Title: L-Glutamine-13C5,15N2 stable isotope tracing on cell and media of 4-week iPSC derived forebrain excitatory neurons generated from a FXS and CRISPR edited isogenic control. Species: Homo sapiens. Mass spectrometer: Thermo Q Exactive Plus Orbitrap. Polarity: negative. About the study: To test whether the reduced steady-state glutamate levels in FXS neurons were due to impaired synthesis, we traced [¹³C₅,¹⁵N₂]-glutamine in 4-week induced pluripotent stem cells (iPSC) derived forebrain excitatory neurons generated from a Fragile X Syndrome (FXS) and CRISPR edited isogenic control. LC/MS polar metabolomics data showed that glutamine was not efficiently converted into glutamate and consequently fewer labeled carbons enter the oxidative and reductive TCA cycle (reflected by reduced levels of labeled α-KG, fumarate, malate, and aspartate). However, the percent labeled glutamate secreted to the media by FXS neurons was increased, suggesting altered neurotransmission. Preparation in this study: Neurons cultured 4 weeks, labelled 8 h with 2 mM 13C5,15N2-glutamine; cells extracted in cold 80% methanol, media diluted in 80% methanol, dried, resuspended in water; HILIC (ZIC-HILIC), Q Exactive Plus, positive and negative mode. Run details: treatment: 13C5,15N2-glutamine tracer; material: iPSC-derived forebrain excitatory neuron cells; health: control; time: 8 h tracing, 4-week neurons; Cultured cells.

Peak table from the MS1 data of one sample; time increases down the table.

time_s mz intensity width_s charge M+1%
353 166.061 4.3e5 24 - -
353 158.060 1.8e5 26 - -
353 124.990 1.6e5 9 - -
353 107.060 1.3e5 16 - -
353 106.036 1.3e5 14 - -
353 91.039 1.2e5 13 - -
353 148.070 9.3e4 6 - -
353 103.029 8.9e4 6 - -
355 245.093 1.7e5 13 - -
355 119.034 1.4e5 20 - -
355 321.146 1.1e5 14 - -
355 565.243 5.8e5 17 - -
355 564.247 1.5e5 16 - -
355 589.230 8.7e4 14 - -
356 152.046 6.4e5 24 - -
356 140.046 3.1e5 16 - -
356 137.046 2.7e5 18 - -
356 107.037 2.4e5 9 - -
356 153.030 2.1e5 20 - -
356 141.030 1.8e5 23 - -
356 193.035 1.5e5 14 - -
356 199.098 1.2e5 11 - -
356 93.028 1.1e5 9 - -
356 208.062 9.5e4 6 - -
356 204.052 9.4e4 7 - -
356 163.070 9.2e4 9 - -
357 93.045 2.6e5 23 - -
357 182.056 1.9e5 24 - -
357 216.124 1.6e5 14 - -
357 168.041 1.6e5 17 - -
357 124.014 1.5e5 9 - -
357 566.247 1.5e5 17 - -
357 72.992 1.3e5 9 - -
357 199.081 9.8e4 9 - -
357 644.269 8.9e4 10 1 35
359 138.091 3.0e5 13 - -
359 96.081 2.4e5 13 - -
359 215.010 9.6e4 10 - -
359 341.120 4.2e5 15 - -
359 460.076 1.1e5 11 1 17
